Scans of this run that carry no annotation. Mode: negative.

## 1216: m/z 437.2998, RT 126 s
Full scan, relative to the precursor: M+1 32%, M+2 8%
mass_to_charge = 437.302, ab = 100 / mass_to_charge = 333.286, ab = 17 / mass_to_charge = 353.051, ab = 11 / mass_to_charge = 78.956, ab = 6 / mass_to_charge = 78.961, ab = 6 / mass_to_charge = 110.980, ab = 6 / mass_to_charge = 120.963, ab = 6 / mass_to_charge = 140.011, ab = 6 / mass_to_charge = 377.265, ab = 6 / mass_to_charge = 405.260, ab = 6 / mass_to_charge = 411.270, ab = 6 / mass_to_charge = 411.288, ab = 6

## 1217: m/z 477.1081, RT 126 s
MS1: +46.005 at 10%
mass_to_charge = 192.051, ab = 100 / mass_to_charge = 437.293, ab = 64 / mass_to_charge = 74.005, ab = 26 / mass_to_charge = 74.002, ab = 13 / mass_to_charge = 110.986, ab = 13 / mass_to_charge = 121.025, ab = 13 / mass_to_charge = 169.095, ab = 13 / mass_to_charge = 281.249, ab = 13 / mass_to_charge = 284.250, ab = 13 / mass_to_charge = 287.140, ab = 13 / mass_to_charge = 438.287, ab = 13

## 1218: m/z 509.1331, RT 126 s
mass_to_charge = 281.251, ab = 100 / mass_to_charge = 287.140, ab = 80 / mass_to_charge = 158.025, ab = 40 / mass_to_charge = 169.095, ab = 40 / mass_to_charge = 169.110, ab = 40 / mass_to_charge = 192.042, ab = 40 / mass_to_charge = 284.261, ab = 40 / mass_to_charge = 437.278, ab = 40 / mass_to_charge = 61.989, ab = 20 / mass_to_charge = 114.030, ab = 20 / mass_to_charge = 121.029, ab = 20 / mass_to_charge = 152.995, ab = 20 / mass_to_charge = 174.053, ab = 20 / mass_to_charge = 192.049, ab = 20

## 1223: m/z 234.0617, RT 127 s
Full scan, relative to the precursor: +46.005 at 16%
mass_to_charge = 119.034, ab = 100 / mass_to_charge = 191.040, ab = 100 / mass_to_charge = 92.022, ab = 50 / mass_to_charge = 94.002, ab = 50 / mass_to_charge = 94.039, ab = 50 / mass_to_charge = 95.021, ab = 50 / mass_to_charge = 96.018, ab = 50 / mass_to_charge = 145.045, ab = 50 / mass_to_charge = 162.042, ab = 50 / mass_to_charge = 164.050, ab = 50 / mass_to_charge = 165.021, ab = 50 / mass_to_charge = 207.018, ab = 50 / mass_to_charge = 216.049, ab = 50

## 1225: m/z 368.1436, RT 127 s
mass_to_charge = 165.059, ab = 100 / mass_to_charge = 74.006, ab = 75 / mass_to_charge = 165.049, ab = 75 / mass_to_charge = 192.046, ab = 75 / mass_to_charge = 71.990, ab = 50 / mass_to_charge = 200.021, ab = 50 / mass_to_charge = 74.026, ab = 25 / mass_to_charge = 147.042, ab = 25 / mass_to_charge = 246.055, ab = 25 / mass_to_charge = 338.266, ab = 25

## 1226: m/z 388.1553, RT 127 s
mass_to_charge = 59.015, ab = 100 / mass_to_charge = 61.992, ab = 100 / mass_to_charge = 256.118, ab = 100 / mass_to_charge = 283.106, ab = 100 / mass_to_charge = 308.275, ab = 100 / mass_to_charge = 41.998, ab = 50 / mass_to_charge = 74.022, ab = 50 / mass_to_charge = 121.023, ab = 50 / mass_to_charge = 165.054, ab = 50 / mass_to_charge = 192.049, ab = 50 / mass_to_charge = 255.121, ab = 50 / mass_to_charge = 281.053, ab = 50 / mass_to_charge = 283.092, ab = 50 / mass_to_charge = 342.270, ab = 50

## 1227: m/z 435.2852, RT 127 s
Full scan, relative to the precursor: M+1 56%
mass_to_charge = 435.289, ab = 100 / mass_to_charge = 110.984, ab = 22 / mass_to_charge = 78.961, ab = 10 / mass_to_charge = 403.251, ab = 10 / mass_to_charge = 196.033, ab = 8 / mass_to_charge = 152.996, ab = 5 / mass_to_charge = 61.985, ab = 3 / mass_to_charge = 78.953, ab = 3 / mass_to_charge = 87.008, ab = 3 / mass_to_charge = 140.002, ab = 3 / mass_to_charge = 167.013, ab = 3 / mass_to_charge = 170.089, ab = 3 / mass_to_charge = 239.232, ab = 3 / mass_to_charge = 255.226, ab = 3

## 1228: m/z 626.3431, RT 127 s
mass_to_charge = 435.286, ab = 100 / mass_to_charge = 552.307, ab = 46 / mass_to_charge = 327.227, ab = 34 / mass_to_charge = 436.262, ab = 34 / mass_to_charge = 283.248, ab = 23 / mass_to_charge = 552.340, ab = 23 / mass_to_charge = 59.012, ab = 11 / mass_to_charge = 255.240, ab = 11 / mass_to_charge = 375.223, ab = 11 / mass_to_charge = 403.268, ab = 11 / mass_to_charge = 436.277, ab = 11 / mass_to_charge = 436.283, ab = 11 / mass_to_charge = 626.340, ab = 11

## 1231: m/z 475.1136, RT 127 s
mass_to_charge = 74.008, ab = 100 / mass_to_charge = 192.050, ab = 100 / mass_to_charge = 281.251, ab = 100 / mass_to_charge = 61.985, ab = 50 / mass_to_charge = 119.941, ab = 50 / mass_to_charge = 169.097, ab = 50 / mass_to_charge = 282.259, ab = 50 / mass_to_charge = 283.263, ab = 50 / mass_to_charge = 287.131, ab = 50

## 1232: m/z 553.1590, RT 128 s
mass_to_charge = 287.145, ab = 100 / mass_to_charge = 61.989, ab = 67 / mass_to_charge = 114.046, ab = 67 / mass_to_charge = 165.050, ab = 67 / mass_to_charge = 553.167, ab = 67 / mass_to_charge = 158.029, ab = 33 / mass_to_charge = 169.095, ab = 33 / mass_to_charge = 192.051, ab = 33 / mass_to_charge = 221.026, ab = 33 / mass_to_charge = 251.050, ab = 33 / mass_to_charge = 281.049, ab = 33 / mass_to_charge = 328.227, ab = 33 / mass_to_charge = 346.061, ab = 33 / mass_to_charge = 351.256, ab = 33

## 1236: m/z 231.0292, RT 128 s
mass_to_charge = 61.988, ab = 100 / mass_to_charge = 87.007, ab = 100 / mass_to_charge = 121.034, ab = 100

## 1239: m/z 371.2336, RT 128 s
mass_to_charge = 59.015, ab = 100 / mass_to_charge = 74.022, ab = 25 / mass_to_charge = 192.042, ab = 25 / mass_to_charge = 293.256, ab = 25 / mass_to_charge = 325.245, ab = 25

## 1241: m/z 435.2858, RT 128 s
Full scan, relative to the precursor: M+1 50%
mass_to_charge = 435.286, ab = 100 / mass_to_charge = 307.272, ab = 51 / mass_to_charge = 78.958, ab = 16 / mass_to_charge = 110.983, ab = 16 / mass_to_charge = 152.998, ab = 16 / mass_to_charge = 339.259, ab = 16 / mass_to_charge = 351.266, ab = 16 / mass_to_charge = 61.991, ab = 11 / mass_to_charge = 250.254, ab = 11 / mass_to_charge = 255.224, ab = 11 / mass_to_charge = 403.252, ab = 11 / mass_to_charge = 74.011, ab = 5 / mass_to_charge = 110.977, ab = 5 / mass_to_charge = 111.055, ab = 5

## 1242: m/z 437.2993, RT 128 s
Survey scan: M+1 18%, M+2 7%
mass_to_charge = 437.293, ab = 100 / mass_to_charge = 435.280, ab = 50 / mass_to_charge = 110.984, ab = 42 / mass_to_charge = 405.277, ab = 24 / mass_to_charge = 353.041, ab = 16 / mass_to_charge = 78.956, ab = 8 / mass_to_charge = 339.257, ab = 8 / mass_to_charge = 375.221, ab = 8

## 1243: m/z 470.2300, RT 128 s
mass_to_charge = 351.266, ab = 100 / mass_to_charge = 437.276, ab = 100 / mass_to_charge = 437.296, ab = 100 / mass_to_charge = 435.283, ab = 67 / mass_to_charge = 61.989, ab = 33 / mass_to_charge = 121.028, ab = 33 / mass_to_charge = 216.082, ab = 33 / mass_to_charge = 279.275, ab = 33 / mass_to_charge = 307.265, ab = 33 / mass_to_charge = 339.264, ab = 33 / mass_to_charge = 437.258, ab = 33

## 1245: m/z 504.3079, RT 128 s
mass_to_charge = 255.231, ab = 100 / mass_to_charge = 279.238, ab = 100 / mass_to_charge = 283.258, ab = 67 / mass_to_charge = 118.037, ab = 33 / mass_to_charge = 152.991, ab = 33 / mass_to_charge = 192.044, ab = 33 / mass_to_charge = 307.267, ab = 33

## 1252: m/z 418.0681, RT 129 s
mass_to_charge = 192.049, ab = 100 / mass_to_charge = 74.009, ab = 41 / mass_to_charge = 409.275, ab = 32 / mass_to_charge = 61.991, ab = 28 / mass_to_charge = 180.059, ab = 11 / mass_to_charge = 289.096, ab = 11 / mass_to_charge = 59.015, ab = 7 / mass_to_charge = 110.984, ab = 7 / mass_to_charge = 121.023, ab = 7 / mass_to_charge = 171.054, ab = 7 / mass_to_charge = 180.068, ab = 7 / mass_to_charge = 277.033, ab = 7 / mass_to_charge = 377.246, ab = 7 / mass_to_charge = 410.271, ab = 7

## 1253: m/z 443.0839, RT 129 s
mass_to_charge = 192.049, ab = 100 / mass_to_charge = 397.006, ab = 52 / mass_to_charge = 74.006, ab = 34 / mass_to_charge = 307.284, ab = 34 / mass_to_charge = 351.271, ab = 34 / mass_to_charge = 397.037, ab = 34 / mass_to_charge = 409.273, ab = 34 / mass_to_charge = 171.058, ab = 17 / mass_to_charge = 255.116, ab = 17 / mass_to_charge = 289.096, ab = 17 / mass_to_charge = 289.112, ab = 17 / mass_to_charge = 307.262, ab = 17 / mass_to_charge = 398.037, ab = 17

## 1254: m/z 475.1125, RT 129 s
mass_to_charge = 169.095, ab = 100 / mass_to_charge = 153.003, ab = 50 / mass_to_charge = 165.050, ab = 50 / mass_to_charge = 192.055, ab = 50 / mass_to_charge = 201.014, ab = 50 / mass_to_charge = 281.247, ab = 50 / mass_to_charge = 351.261, ab = 50 / mass_to_charge = 397.023, ab = 50

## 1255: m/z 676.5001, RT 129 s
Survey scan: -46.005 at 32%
mass_to_charge = 676.496, ab = 100 / mass_to_charge = 227.195, ab = 80 / mass_to_charge = 241.219, ab = 40 / mass_to_charge = 255.233, ab = 40 / mass_to_charge = 659.471, ab = 40 / mass_to_charge = 156.990, ab = 20 / mass_to_charge = 282.247, ab = 20 / mass_to_charge = 287.128, ab = 20 / mass_to_charge = 404.251, ab = 20 / mass_to_charge = 638.385, ab = 20

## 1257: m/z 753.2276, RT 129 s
mass_to_charge = 753.225, ab = 100 / mass_to_charge = 671.447, ab = 56 / mass_to_charge = 671.491, ab = 56 / mass_to_charge = 721.463, ab = 56 / mass_to_charge = 303.217, ab = 42 / mass_to_charge = 703.557, ab = 42 / mass_to_charge = 281.247, ab = 28 / mass_to_charge = 287.147, ab = 28 / mass_to_charge = 387.093, ab = 28 / mass_to_charge = 546.123, ab = 28 / mass_to_charge = 702.566, ab = 28 / mass_to_charge = 703.516, ab = 28 / mass_to_charge = 721.508, ab = 28 / mass_to_charge = 61.986, ab = 14

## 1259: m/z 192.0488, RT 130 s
mass_to_charge = 74.010, ab = 100 / mass_to_charge = 71.992, ab = 40 / mass_to_charge = 134.026, ab = 17 / mass_to_charge = 134.036, ab = 11 / mass_to_charge = 177.032, ab = 11 / mass_to_charge = 66.014, ab = 6 / mass_to_charge = 91.052, ab = 6 / mass_to_charge = 117.030, ab = 6 / mass_to_charge = 177.041, ab = 6

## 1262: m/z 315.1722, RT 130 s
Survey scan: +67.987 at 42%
mass_to_charge = 237.194, ab = 100 / mass_to_charge = 41.997, ab = 50 / mass_to_charge = 74.021, ab = 50 / mass_to_charge = 74.991, ab = 50 / mass_to_charge = 91.056, ab = 50 / mass_to_charge = 100.006, ab = 50 / mass_to_charge = 227.060, ab = 50 / mass_to_charge = 255.224, ab = 50 / mass_to_charge = 271.052, ab = 50

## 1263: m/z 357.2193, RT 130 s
mass_to_charge = 59.012, ab = 100 / mass_to_charge = 59.018, ab = 100 / mass_to_charge = 74.027, ab = 50 / mass_to_charge = 279.242, ab = 50 / mass_to_charge = 313.075, ab = 50

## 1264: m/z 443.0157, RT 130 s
mass_to_charge = 192.046, ab = 100 / mass_to_charge = 397.020, ab = 100 / mass_to_charge = 351.269, ab = 67 / mass_to_charge = 61.989, ab = 33

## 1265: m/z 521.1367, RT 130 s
mass_to_charge = 192.044, ab = 100 / mass_to_charge = 61.992, ab = 25 / mass_to_charge = 74.000, ab = 25 / mass_to_charge = 397.017, ab = 25 / mass_to_charge = 436.274, ab = 25

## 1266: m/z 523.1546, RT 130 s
mass_to_charge = 192.051, ab = 100 / mass_to_charge = 92.928, ab = 50 / mass_to_charge = 169.099, ab = 50

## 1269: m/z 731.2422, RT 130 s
mass_to_charge = 255.235, ab = 100 / mass_to_charge = 256.237, ab = 100 / mass_to_charge = 267.233, ab = 100 / mass_to_charge = 268.242, ab = 100 / mass_to_charge = 281.247, ab = 100 / mass_to_charge = 282.251, ab = 100 / mass_to_charge = 365.115, ab = 67 / mass_to_charge = 528.306, ab = 67 / mass_to_charge = 241.208, ab = 33 / mass_to_charge = 253.212, ab = 33 / mass_to_charge = 267.246, ab = 33 / mass_to_charge = 269.244, ab = 33 / mass_to_charge = 279.224, ab = 33 / mass_to_charge = 409.233, ab = 33

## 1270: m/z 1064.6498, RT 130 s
mass_to_charge = 731.552, ab = 100 / mass_to_charge = 731.492, ab = 20 / mass_to_charge = 731.594, ab = 20 / mass_to_charge = 267.237, ab = 13 / mass_to_charge = 282.256, ab = 13 / mass_to_charge = 333.094, ab = 13 / mass_to_charge = 731.465, ab = 13 / mass_to_charge = 169.097, ab = 7 / mass_to_charge = 192.046, ab = 7 / mass_to_charge = 253.208, ab = 7 / mass_to_charge = 256.226, ab = 7 / mass_to_charge = 282.239, ab = 7 / mass_to_charge = 287.135, ab = 7 / mass_to_charge = 289.093, ab = 7

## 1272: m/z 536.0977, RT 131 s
mass_to_charge = 192.049, ab = 100 / mass_to_charge = 174.057, ab = 12 / mass_to_charge = 289.100, ab = 12 / mass_to_charge = 287.137, ab = 10 / mass_to_charge = 311.295, ab = 10 / mass_to_charge = 420.033, ab = 10 / mass_to_charge = 61.988, ab = 7 / mass_to_charge = 74.010, ab = 7 / mass_to_charge = 193.050, ab = 7 / mass_to_charge = 146.968, ab = 5 / mass_to_charge = 152.998, ab = 5 / mass_to_charge = 171.052, ab = 5 / mass_to_charge = 179.994, ab = 5 / mass_to_charge = 180.011, ab = 5

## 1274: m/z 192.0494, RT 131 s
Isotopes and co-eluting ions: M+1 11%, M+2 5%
mass_to_charge = 74.010, ab = 100 / mass_to_charge = 71.993, ab = 20 / mass_to_charge = 177.030, ab = 15 / mass_to_charge = 117.033, ab = 10 / mass_to_charge = 134.024, ab = 10 / mass_to_charge = 91.053, ab = 5 / mass_to_charge = 107.016, ab = 5 / mass_to_charge = 150.027, ab = 5 / mass_to_charge = 177.047, ab = 5

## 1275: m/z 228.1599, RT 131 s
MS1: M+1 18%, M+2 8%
mass_to_charge = 148.030, ab = 100 / mass_to_charge = 177.038, ab = 75 / mass_to_charge = 42.001, ab = 50 / mass_to_charge = 61.988, ab = 50 / mass_to_charge = 69.007, ab = 50 / mass_to_charge = 75.947, ab = 50 / mass_to_charge = 79.957, ab = 50 / mass_to_charge = 96.961, ab = 50 / mass_to_charge = 167.140, ab = 50 / mass_to_charge = 59.015, ab = 25 / mass_to_charge = 61.992, ab = 25 / mass_to_charge = 146.031, ab = 25 / mass_to_charge = 148.045, ab = 25 / mass_to_charge = 167.155, ab = 25

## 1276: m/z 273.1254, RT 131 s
mass_to_charge = 41.997, ab = 100 / mass_to_charge = 74.025, ab = 100 / mass_to_charge = 148.026, ab = 100 / mass_to_charge = 167.142, ab = 100 / mass_to_charge = 168.030, ab = 100

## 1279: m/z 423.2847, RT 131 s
mass_to_charge = 255.233, ab = 100 / mass_to_charge = 423.291, ab = 100 / mass_to_charge = 287.137, ab = 75 / mass_to_charge = 169.099, ab = 50 / mass_to_charge = 174.051, ab = 50 / mass_to_charge = 74.022, ab = 25 / mass_to_charge = 90.938, ab = 25 / mass_to_charge = 91.053, ab = 25 / mass_to_charge = 114.039, ab = 25 / mass_to_charge = 115.036, ab = 25 / mass_to_charge = 129.053, ab = 25 / mass_to_charge = 171.998, ab = 25 / mass_to_charge = 208.110, ab = 25 / mass_to_charge = 215.983, ab = 25

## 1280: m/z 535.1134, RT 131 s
mass_to_charge = 74.009, ab = 100 / mass_to_charge = 255.231, ab = 100 / mass_to_charge = 287.126, ab = 100 / mass_to_charge = 289.098, ab = 100 / mass_to_charge = 423.279, ab = 100

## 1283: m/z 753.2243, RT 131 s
mass_to_charge = 753.217, ab = 100 / mass_to_charge = 703.553, ab = 28 / mass_to_charge = 721.180, ab = 28 / mass_to_charge = 61.991, ab = 21 / mass_to_charge = 287.130, ab = 21 / mass_to_charge = 387.079, ab = 21 / mass_to_charge = 387.099, ab = 21 / mass_to_charge = 281.251, ab = 14 / mass_to_charge = 287.147, ab = 14 / mass_to_charge = 303.226, ab = 14 / mass_to_charge = 306.253, ab = 14 / mass_to_charge = 365.113, ab = 14 / mass_to_charge = 546.162, ab = 14 / mass_to_charge = 580.144, ab = 14

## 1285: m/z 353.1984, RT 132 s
mass_to_charge = 93.036, ab = 100 / mass_to_charge = 353.199, ab = 63 / mass_to_charge = 79.957, ab = 60 / mass_to_charge = 273.087, ab = 51 / mass_to_charge = 80.963, ab = 44 / mass_to_charge = 195.042, ab = 40 / mass_to_charge = 289.084, ab = 27 / mass_to_charge = 59.017, ab = 23 / mass_to_charge = 271.078, ab = 21 / mass_to_charge = 272.087, ab = 15 / mass_to_charge = 147.045, ab = 13 / mass_to_charge = 165.056, ab = 12 / mass_to_charge = 96.958, ab = 11 / mass_to_charge = 184.053, ab = 9

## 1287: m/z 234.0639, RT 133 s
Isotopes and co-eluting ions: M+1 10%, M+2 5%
mass_to_charge = 121.035, ab = 100 / mass_to_charge = 120.053, ab = 50 / mass_to_charge = 122.033, ab = 50 / mass_to_charge = 147.038, ab = 50 / mass_to_charge = 164.052, ab = 50 / mass_to_charge = 191.050, ab = 50

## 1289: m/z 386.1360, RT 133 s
mass_to_charge = 255.109, ab = 100 / mass_to_charge = 308.273, ab = 100 / mass_to_charge = 223.180, ab = 67 / mass_to_charge = 340.274, ab = 67 / mass_to_charge = 42.003, ab = 33 / mass_to_charge = 61.986, ab = 33 / mass_to_charge = 74.027, ab = 33 / mass_to_charge = 255.190, ab = 33 / mass_to_charge = 307.272, ab = 33 / mass_to_charge = 308.258, ab = 33

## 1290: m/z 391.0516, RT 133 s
mass_to_charge = 192.049, ab = 100 / mass_to_charge = 74.009, ab = 28 / mass_to_charge = 71.994, ab = 11 / mass_to_charge = 165.054, ab = 6 / mass_to_charge = 250.020, ab = 6 / mass_to_charge = 255.226, ab = 6 / mass_to_charge = 308.260, ab = 6 / mass_to_charge = 352.257, ab = 6

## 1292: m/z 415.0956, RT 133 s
mass_to_charge = 192.051, ab = 100 / mass_to_charge = 409.269, ab = 67 / mass_to_charge = 74.006, ab = 53 / mass_to_charge = 110.984, ab = 18 / mass_to_charge = 59.012, ab = 9 / mass_to_charge = 59.019, ab = 9 / mass_to_charge = 171.065, ab = 9 / mass_to_charge = 174.057, ab = 9 / mass_to_charge = 377.245, ab = 9 / mass_to_charge = 410.279, ab = 9 / mass_to_charge = 71.991, ab = 4 / mass_to_charge = 143.103, ab = 4 / mass_to_charge = 171.052, ab = 4 / mass_to_charge = 193.048, ab = 4

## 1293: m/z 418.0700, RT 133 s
mass_to_charge = 192.047, ab = 100 / mass_to_charge = 61.990, ab = 37 / mass_to_charge = 74.005, ab = 21 / mass_to_charge = 277.025, ab = 5 / mass_to_charge = 289.098, ab = 5

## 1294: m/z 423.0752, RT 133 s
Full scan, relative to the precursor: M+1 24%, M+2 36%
mass_to_charge = 192.047, ab = 100 / mass_to_charge = 169.102, ab = 49 / mass_to_charge = 287.142, ab = 49 / mass_to_charge = 114.035, ab = 33 / mass_to_charge = 114.044, ab = 33 / mass_to_charge = 171.058, ab = 33 / mass_to_charge = 215.983, ab = 33 / mass_to_charge = 255.116, ab = 33 / mass_to_charge = 74.006, ab = 16 / mass_to_charge = 90.938, ab = 16 / mass_to_charge = 149.056, ab = 16 / mass_to_charge = 171.985, ab = 16 / mass_to_charge = 171.996, ab = 16 / mass_to_charge = 174.057, ab = 16

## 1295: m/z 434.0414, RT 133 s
mass_to_charge = 192.045, ab = 100 / mass_to_charge = 192.057, ab = 100 / mass_to_charge = 74.006, ab = 75 / mass_to_charge = 423.291, ab = 75 / mass_to_charge = 61.991, ab = 50 / mass_to_charge = 74.012, ab = 25 / mass_to_charge = 169.095, ab = 25 / mass_to_charge = 215.991, ab = 25 / mass_to_charge = 287.135, ab = 25 / mass_to_charge = 398.306, ab = 25 / mass_to_charge = 423.305, ab = 25 / mass_to_charge = 423.415, ab = 25

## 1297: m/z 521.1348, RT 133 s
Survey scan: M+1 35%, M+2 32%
mass_to_charge = 192.045, ab = 100 / mass_to_charge = 281.244, ab = 46 / mass_to_charge = 506.316, ab = 31 / mass_to_charge = 78.957, ab = 15 / mass_to_charge = 282.246, ab = 15 / mass_to_charge = 289.088, ab = 15 / mass_to_charge = 380.075, ab = 15 / mass_to_charge = 436.280, ab = 15

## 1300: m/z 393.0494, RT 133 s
mass_to_charge = 192.053, ab = 100 / mass_to_charge = 74.007, ab = 77 / mass_to_charge = 59.014, ab = 46 / mass_to_charge = 59.020, ab = 31 / mass_to_charge = 194.050, ab = 31 / mass_to_charge = 74.016, ab = 15 / mass_to_charge = 76.003, ab = 15 / mass_to_charge = 171.056, ab = 15 / mass_to_charge = 235.099, ab = 15 / mass_to_charge = 289.098, ab = 15

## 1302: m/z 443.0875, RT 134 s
mass_to_charge = 397.025, ab = 100 / mass_to_charge = 192.047, ab = 97 / mass_to_charge = 74.009, ab = 32 / mass_to_charge = 87.007, ab = 24 / mass_to_charge = 289.100, ab = 16 / mass_to_charge = 397.311, ab = 16 / mass_to_charge = 398.031, ab = 16 / mass_to_charge = 59.014, ab = 8 / mass_to_charge = 61.986, ab = 8 / mass_to_charge = 121.026, ab = 8 / mass_to_charge = 130.091, ab = 8 / mass_to_charge = 165.056, ab = 8 / mass_to_charge = 171.057, ab = 8 / mass_to_charge = 192.026, ab = 8

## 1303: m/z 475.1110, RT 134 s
mass_to_charge = 287.135, ab = 100 / mass_to_charge = 192.049, ab = 75 / mass_to_charge = 87.009, ab = 50 / mass_to_charge = 142.981, ab = 50 / mass_to_charge = 281.241, ab = 50 / mass_to_charge = 287.154, ab = 50 / mass_to_charge = 61.986, ab = 25 / mass_to_charge = 78.958, ab = 25 / mass_to_charge = 114.035, ab = 25 / mass_to_charge = 116.926, ab = 25 / mass_to_charge = 119.948, ab = 25 / mass_to_charge = 149.057, ab = 25 / mass_to_charge = 156.028, ab = 25 / mass_to_charge = 169.093, ab = 25

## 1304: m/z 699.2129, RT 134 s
mass_to_charge = 417.238, ab = 100 / mass_to_charge = 281.251, ab = 93 / mass_to_charge = 192.045, ab = 85 / mass_to_charge = 287.144, ab = 78 / mass_to_charge = 280.238, ab = 70 / mass_to_charge = 255.239, ab = 56 / mass_to_charge = 78.957, ab = 28 / mass_to_charge = 253.210, ab = 28 / mass_to_charge = 253.218, ab = 28 / mass_to_charge = 254.208, ab = 28 / mass_to_charge = 279.230, ab = 28 / mass_to_charge = 365.099, ab = 28 / mass_to_charge = 365.126, ab = 28 / mass_to_charge = 391.223, ab = 28

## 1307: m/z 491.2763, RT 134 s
mass_to_charge = 409.263, ab = 100 / mass_to_charge = 152.993, ab = 27 / mass_to_charge = 409.283, ab = 27 / mass_to_charge = 61.990, ab = 18 / mass_to_charge = 71.994, ab = 18 / mass_to_charge = 74.006, ab = 18 / mass_to_charge = 152.998, ab = 18 / mass_to_charge = 169.097, ab = 18 / mass_to_charge = 171.057, ab = 18 / mass_to_charge = 192.043, ab = 18 / mass_to_charge = 287.140, ab = 18 / mass_to_charge = 355.068, ab = 18 / mass_to_charge = 377.261, ab = 18 / mass_to_charge = 491.277, ab = 18

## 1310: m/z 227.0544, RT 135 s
mass_to_charge = 69.036, ab = 100 / mass_to_charge = 61.990, ab = 75 / mass_to_charge = 68.997, ab = 25 / mass_to_charge = 79.957, ab = 25 / mass_to_charge = 99.007, ab = 25 / mass_to_charge = 109.028, ab = 25 / mass_to_charge = 113.021, ab = 25 / mass_to_charge = 139.106, ab = 25

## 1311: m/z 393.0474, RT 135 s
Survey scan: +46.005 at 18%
mass_to_charge = 74.006, ab = 100 / mass_to_charge = 192.051, ab = 100 / mass_to_charge = 59.016, ab = 50 / mass_to_charge = 194.042, ab = 50 / mass_to_charge = 87.046, ab = 25 / mass_to_charge = 152.994, ab = 25 / mass_to_charge = 165.056, ab = 25 / mass_to_charge = 171.048, ab = 25 / mass_to_charge = 229.090, ab = 25

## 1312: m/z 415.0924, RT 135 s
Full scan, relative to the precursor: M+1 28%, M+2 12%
mass_to_charge = 192.045, ab = 100 / mass_to_charge = 74.008, ab = 23 / mass_to_charge = 171.061, ab = 15 / mass_to_charge = 59.018, ab = 10 / mass_to_charge = 193.059, ab = 5

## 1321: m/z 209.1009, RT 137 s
mass_to_charge = 89.032, ab = 100

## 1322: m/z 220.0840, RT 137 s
mass_to_charge = 61.990, ab = 100 / mass_to_charge = 63.960, ab = 100 / mass_to_charge = 150.063, ab = 100 / mass_to_charge = 205.120, ab = 100 / mass_to_charge = 59.016, ab = 50 / mass_to_charge = 79.959, ab = 50 / mass_to_charge = 103.053, ab = 50 / mass_to_charge = 148.054, ab = 50 / mass_to_charge = 178.004, ab = 50

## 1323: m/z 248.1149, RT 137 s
mass_to_charge = 183.998, ab = 100 / mass_to_charge = 61.990, ab = 50 / mass_to_charge = 91.053, ab = 50 / mass_to_charge = 112.038, ab = 50 / mass_to_charge = 170.002, ab = 50 / mass_to_charge = 41.997, ab = 25 / mass_to_charge = 67.016, ab = 25 / mass_to_charge = 73.028, ab = 25 / mass_to_charge = 79.955, ab = 25 / mass_to_charge = 95.012, ab = 25 / mass_to_charge = 100.037, ab = 25 / mass_to_charge = 100.072, ab = 25 / mass_to_charge = 108.042, ab = 25 / mass_to_charge = 120.050, ab = 25

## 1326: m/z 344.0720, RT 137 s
mass_to_charge = 282.088, ab = 100 / mass_to_charge = 61.989, ab = 50 / mass_to_charge = 87.006, ab = 50 / mass_to_charge = 148.044, ab = 50 / mass_to_charge = 194.056, ab = 50 / mass_to_charge = 254.078, ab = 50 / mass_to_charge = 266.223, ab = 50

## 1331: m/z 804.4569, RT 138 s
mass_to_charge = 730.553, ab = 100 / mass_to_charge = 804.459, ab = 17 / mass_to_charge = 267.230, ab = 9 / mass_to_charge = 281.244, ab = 9 / mass_to_charge = 327.232, ab = 9 / mass_to_charge = 329.243, ab = 9 / mass_to_charge = 722.520, ab = 9 / mass_to_charge = 746.507, ab = 9 / mass_to_charge = 754.560, ab = 9 / mass_to_charge = 722.471, ab = 7 / mass_to_charge = 744.535, ab = 7 / mass_to_charge = 255.226, ab = 5 / mass_to_charge = 357.285, ab = 5 / mass_to_charge = 731.548, ab = 5

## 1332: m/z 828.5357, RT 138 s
mass_to_charge = 754.571, ab = 100 / mass_to_charge = 730.557, ab = 39 / mass_to_charge = 746.507, ab = 34 / mass_to_charge = 804.563, ab = 28 / mass_to_charge = 778.570, ab = 15 / mass_to_charge = 776.549, ab = 12 / mass_to_charge = 804.463, ab = 11 / mass_to_charge = 281.251, ab = 8 / mass_to_charge = 753.553, ab = 7 / mass_to_charge = 755.544, ab = 7 / mass_to_charge = 804.507, ab = 7 / mass_to_charge = 59.012, ab = 5 / mass_to_charge = 61.985, ab = 5 / mass_to_charge = 61.994, ab = 5

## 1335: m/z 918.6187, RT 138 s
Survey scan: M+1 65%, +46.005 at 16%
mass_to_charge = 776.545, ab = 100 / mass_to_charge = 844.566, ab = 39 / mass_to_charge = 850.583, ab = 17 / mass_to_charge = 918.616, ab = 13 / mass_to_charge = 777.575, ab = 11 / mass_to_charge = 850.612, ab = 7 / mass_to_charge = 303.231, ab = 5 / mass_to_charge = 327.237, ab = 5 / mass_to_charge = 774.545, ab = 5 / mass_to_charge = 791.515, ab = 5

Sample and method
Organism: Homo sapiens
MS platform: ABI Sciex 6600 TripleTOF
Sample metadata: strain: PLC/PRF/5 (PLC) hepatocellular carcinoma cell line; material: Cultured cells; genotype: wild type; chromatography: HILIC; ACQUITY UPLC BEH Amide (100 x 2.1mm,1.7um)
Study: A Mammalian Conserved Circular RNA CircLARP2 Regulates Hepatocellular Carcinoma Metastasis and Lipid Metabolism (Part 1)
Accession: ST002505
